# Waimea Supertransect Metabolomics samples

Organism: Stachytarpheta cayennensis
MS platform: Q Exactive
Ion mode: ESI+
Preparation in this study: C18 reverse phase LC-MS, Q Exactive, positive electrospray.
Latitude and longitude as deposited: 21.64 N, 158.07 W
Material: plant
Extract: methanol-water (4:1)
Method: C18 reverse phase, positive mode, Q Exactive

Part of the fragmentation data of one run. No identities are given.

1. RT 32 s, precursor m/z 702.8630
large: [226.9516, 158.9642, 90.9772]
medium: [362.9264]
small: [294.9391, 430.9128]

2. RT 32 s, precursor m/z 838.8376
large: [226.9516, 158.9642, 90.9772, 362.9264]
medium: [430.9141]
small: [294.9391]

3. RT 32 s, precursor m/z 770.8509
large: [226.9515, 158.9641, 90.9772]
medium: [362.9264, 430.9132]
small: [294.9393]

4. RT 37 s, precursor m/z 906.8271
large: [226.9517, 158.9642, 90.9772, 362.9263]
medium: [430.9126]

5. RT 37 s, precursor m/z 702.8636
large: [226.9517, 158.9642, 90.9772]
medium: [362.9265]
small: [294.9380, 430.9151]

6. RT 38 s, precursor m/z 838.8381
large: [226.9517, 158.9641, 90.9772, 362.9265]
medium: [430.9150]
small: [294.9368]

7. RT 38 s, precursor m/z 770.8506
large: [226.9516, 158.9642, 90.9772]
medium: [362.9273, 430.9159, 294.9394]

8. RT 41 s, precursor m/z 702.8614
large: [226.9516, 158.9642, 90.9772]
medium: [362.9265]
small: [294.9391, 430.9142]

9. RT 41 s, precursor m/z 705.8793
large: [213.9912, 229.9651, 349.9666, 226.9518, 90.9772, 365.9382]
medium: [158.9644, 281.9793, 297.9528, 236.9211, 198.0177, 168.9338, 442.2945, 162.0505, 304.9082, 227.9551, 388.0922, 159.9676]

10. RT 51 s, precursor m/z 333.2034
large: [333.2013, 287.1959]
medium: [315.1913]

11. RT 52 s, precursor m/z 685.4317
large: [685.4302, 389.1933]
medium: [371.1828, 373.2013, 273.1117]
small: [355.1897, 391.2093, 207.0641, 141.1185, 201.8938, 244.9667, 131.0612]

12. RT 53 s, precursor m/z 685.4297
large: [685.4298, 389.1928]
medium: [345.1810, 371.1843, 273.1095, 373.1994]
small: [557.1896, 391.2068, 581.7639, 355.1837, 120.9443, 185.1991, 190.9504]

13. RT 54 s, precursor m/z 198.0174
large: [198.0173]
small: [91.0547, 138.0550, 134.0551, 83.0859, 152.9599, 97.1005, 165.8196, 124.9430]

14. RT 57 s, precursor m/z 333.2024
large: [333.2014, 287.1957]
medium: [315.1923]
small: [81.0709, 91.0552, 88.9979, 95.0859, 118.9717, 325.8828, 162.0449, 198.0177, 93.0710]

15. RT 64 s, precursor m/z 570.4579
large: [90.9772, 483.3075, 158.9642, 226.9526]
medium: [204.9579, 456.0659, 288.9218, 366.1085, 89.0602, 233.9901, 220.9348, 172.9670, 173.9688, 467.3161, 443.2978, 227.9543, 104.9930, 232.9889]

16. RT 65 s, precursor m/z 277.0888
large: [277.0892, 212.9463, 84.9604, 230.9568]
medium: [194.9361]
small: [235.9624, 253.9999, 236.0435, 230.9355, 117.0550, 193.9790, 253.8816, 115.0366, 254.0546, 236.1142, 86.0677, 272.1183, 126.0551]

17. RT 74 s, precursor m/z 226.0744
large: [226.0744, 161.9696, 117.9801]
medium: [154.0534, 114.9567, 143.9589, 116.9723, 161.9449, 84.9603, 115.9644, 162.0069, 143.9970, 139.9882]
small: [126.9557, 132.9670, 98.9617, 179.9556, 184.9616]

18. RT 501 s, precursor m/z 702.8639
large: [226.9516, 158.9641, 90.9772]
medium: [362.9264]
small: [430.9167]

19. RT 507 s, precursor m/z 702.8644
large: [226.9515, 158.9641, 90.9772]
medium: [362.9279]
small: [294.9393, 430.9131]

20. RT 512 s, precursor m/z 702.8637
large: [226.9517, 158.9641, 90.9772]
medium: [362.9260]
small: [294.9390, 430.9129, 309.3499]

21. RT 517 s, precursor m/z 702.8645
large: [226.9515, 158.9641, 90.9771]
medium: [362.9262]
small: [430.9133]

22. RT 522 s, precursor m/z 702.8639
large: [226.9517, 158.9643, 90.9772]
medium: [362.9266, 430.9140]
small: [294.9392]

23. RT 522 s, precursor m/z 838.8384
large: [226.9516, 158.9641, 90.9772]
medium: [362.9268, 430.9157]
small: [294.9393]

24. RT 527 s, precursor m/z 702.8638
large: [226.9516, 158.9642, 90.9772]
medium: [362.9267, 430.9155]
small: [294.9399]

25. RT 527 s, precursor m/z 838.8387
large: [226.9517, 158.9643, 90.9771, 362.9263]
medium: [430.9147]
small: [294.9395]

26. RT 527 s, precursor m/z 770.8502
large: [226.9515, 158.9641, 90.9772]
medium: [362.9263, 430.9141]

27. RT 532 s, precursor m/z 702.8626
large: [226.9516, 158.9641, 90.9772]
medium: [362.9261, 294.9395]
small: [430.9131]

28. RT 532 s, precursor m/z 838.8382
large: [226.9517, 158.9642, 90.9771, 362.9261]
medium: [430.9145]
small: [294.9386]

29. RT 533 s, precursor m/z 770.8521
large: [226.9515, 158.9642, 90.9772]
medium: [362.9255, 430.9156]
small: [294.9416]

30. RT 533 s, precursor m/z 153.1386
large: [153.1387]
medium: [89.0026]
small: [117.9599, 112.0185, 98.0075, 135.9701, 101.0112, 79.9971, 140.9753, 88.0048]

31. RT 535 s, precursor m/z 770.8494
large: [226.9516, 158.9641, 90.9771]
medium: [362.9268, 430.9138]

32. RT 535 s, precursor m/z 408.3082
large: [250.1778, 81.0192, 94.0269, 221.1748, 266.1723]
medium: [164.1046, 150.0894, 178.1199, 206.1512, 192.1354, 122.0581, 136.0736, 248.1622, 108.0424, 406.2923, 236.1632]
small: [95.0349, 309.3411]

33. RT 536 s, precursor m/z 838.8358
large: [226.9516, 158.9642, 90.9771]
medium: [362.9265, 430.9131, 294.9396]

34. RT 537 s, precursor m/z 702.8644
large: [226.9516, 158.9642, 90.9772, 362.9264]
small: [294.9396, 430.9142]

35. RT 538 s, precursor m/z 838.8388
large: [226.9516, 158.9641, 90.9772, 362.9271]
medium: [430.9140]

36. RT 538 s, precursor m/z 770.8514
large: [226.9515, 158.9641, 90.9772]
medium: [362.9267, 430.9147]
small: [294.9394]

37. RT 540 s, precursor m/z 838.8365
large: [226.9515, 158.9641, 90.9772, 362.9261, 430.9146]
medium: [294.9395]

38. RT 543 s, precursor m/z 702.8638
large: [226.9517, 158.9642, 90.9773]
medium: [362.9267]
small: [430.9164, 294.9393]

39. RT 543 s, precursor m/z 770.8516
large: [226.9516, 158.9641, 90.9772]
medium: [362.9258, 430.9161]

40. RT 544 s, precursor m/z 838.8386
large: [226.9515, 158.9642, 90.9772, 362.9262]
medium: [430.9135]
small: [294.9402, 309.3565]

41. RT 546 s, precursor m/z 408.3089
large: [250.1778, 81.0192, 94.0269, 221.1750, 150.0890]
medium: [206.1519, 192.1360, 178.1204, 164.1050, 136.0734, 266.1729, 236.1623, 248.1624, 108.0428, 122.0579, 220.1678]
small: [362.3031, 95.0349]

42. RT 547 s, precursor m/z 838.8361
large: [226.9515, 158.9641, 90.9772, 362.9256]
medium: [430.9150, 294.9402]

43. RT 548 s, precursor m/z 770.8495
large: [226.9516, 158.9642, 90.9772, 362.9267]
medium: [430.9155]
small: [294.9393]

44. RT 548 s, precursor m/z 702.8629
large: [226.9516, 158.9642, 90.9772]
medium: [362.9271]
small: [294.9392, 430.9145]

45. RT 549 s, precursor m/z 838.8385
large: [226.9516, 158.9643, 90.9772, 362.9257]
medium: [430.9133]
small: [294.9389]

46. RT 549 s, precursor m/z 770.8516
large: [226.9516, 158.9642, 90.9772, 362.9272]
medium: [430.9169]
small: [294.9395]

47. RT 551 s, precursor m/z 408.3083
large: [81.0192, 250.1778, 94.0269, 221.1748, 206.1512, 150.0893]
medium: [178.1207, 164.1048, 192.1368, 136.0736, 266.1732, 236.1631, 248.1620, 108.0427, 122.0583, 309.3590]
small: [105.0256, 79.8823]

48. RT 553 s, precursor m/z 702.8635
large: [226.9517, 158.9642, 90.9772]
medium: [362.9266]
small: [294.9407, 430.9151]

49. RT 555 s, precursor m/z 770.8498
large: [226.9516, 158.9642, 90.9772]
medium: [362.9267, 430.9146]
small: [294.9394]

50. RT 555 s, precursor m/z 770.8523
large: [226.9515, 158.9641, 90.9772]
medium: [362.9259, 430.9148]

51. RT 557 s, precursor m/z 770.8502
large: [226.9516, 158.9642, 90.9772, 362.9262]
medium: [430.9133]
small: [294.9408]

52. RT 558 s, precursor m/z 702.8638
large: [226.9516, 158.9642, 90.9772]
medium: [362.9263]
small: [294.9406]

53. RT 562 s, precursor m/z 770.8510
large: [226.9516, 158.9642, 90.9772]
medium: [362.9255, 430.9161]
small: [294.9389]

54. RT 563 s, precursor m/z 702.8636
large: [226.9516, 158.9642, 90.9772]
medium: [362.9263]
small: [294.9386, 430.9154]

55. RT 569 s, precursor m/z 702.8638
large: [226.9516, 158.9642, 90.9772]
medium: [362.9262]
small: [294.9379, 430.9126]

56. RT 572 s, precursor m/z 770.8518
large: [226.9517, 158.9643, 90.9772]
medium: [362.9260, 430.9146]

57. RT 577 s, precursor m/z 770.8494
large: [226.9517, 158.9642, 90.9772, 362.9265]
medium: [430.9141]

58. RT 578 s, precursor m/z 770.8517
large: [226.9516, 158.9642, 90.9772]
medium: [362.9267, 430.9146]

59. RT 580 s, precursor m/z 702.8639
large: [226.9517, 158.9643, 90.9772]
medium: [362.9265]
small: [430.9135, 294.9391]

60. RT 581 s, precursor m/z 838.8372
large: [226.9516, 158.9642, 90.9772, 362.9266]
medium: [430.9140]
small: [294.9401]

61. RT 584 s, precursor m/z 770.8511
large: [226.9517, 158.9643, 90.9772]
medium: [362.9264, 430.9135]
small: [294.9397]

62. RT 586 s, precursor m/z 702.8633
large: [226.9516, 158.9642, 90.9772]
medium: [362.9262]
small: [430.9137, 294.9391]

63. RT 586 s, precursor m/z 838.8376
large: [226.9517, 158.9642, 90.9772, 362.9265, 430.9137]
small: [294.9384]

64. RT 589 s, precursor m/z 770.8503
large: [226.9515, 158.9642, 90.9772]
medium: [362.9263, 430.9139]

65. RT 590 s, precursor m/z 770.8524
large: [226.9516, 158.9642, 90.9772]
medium: [362.9265, 430.9143]
small: [294.9388]

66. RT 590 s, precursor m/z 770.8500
large: [226.9516, 158.9642, 90.9772]
medium: [362.9262, 430.9139]
small: [294.9389]

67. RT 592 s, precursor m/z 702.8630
large: [226.9516, 158.9642, 90.9772]
medium: [362.9264]
small: [430.9146, 294.9383]

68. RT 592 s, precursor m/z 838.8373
large: [226.9515, 158.9642, 90.9772, 362.9262]
medium: [430.9141]
small: [294.9391]

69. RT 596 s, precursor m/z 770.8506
large: [226.9517, 158.9642, 90.9772]
medium: [362.9266, 430.9139]
small: [294.9386]

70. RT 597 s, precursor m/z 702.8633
large: [226.9516, 158.9642, 90.9772]
medium: [362.9265]
small: [294.9391, 430.9139]

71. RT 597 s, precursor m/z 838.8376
large: [226.9516, 158.9642, 90.9772, 362.9264]
medium: [430.9136]
small: [294.9392]

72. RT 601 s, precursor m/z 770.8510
large: [226.9516, 158.9642, 90.9772]
medium: [362.9266, 430.9131]
small: [294.9383]

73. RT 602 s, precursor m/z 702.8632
large: [226.9516, 158.9642, 90.9772]
medium: [362.9265]
small: [294.9392, 430.9143]

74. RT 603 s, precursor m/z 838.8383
large: [226.9516, 158.9642, 90.9772, 362.9269]
medium: [430.9143]
small: [294.9381]
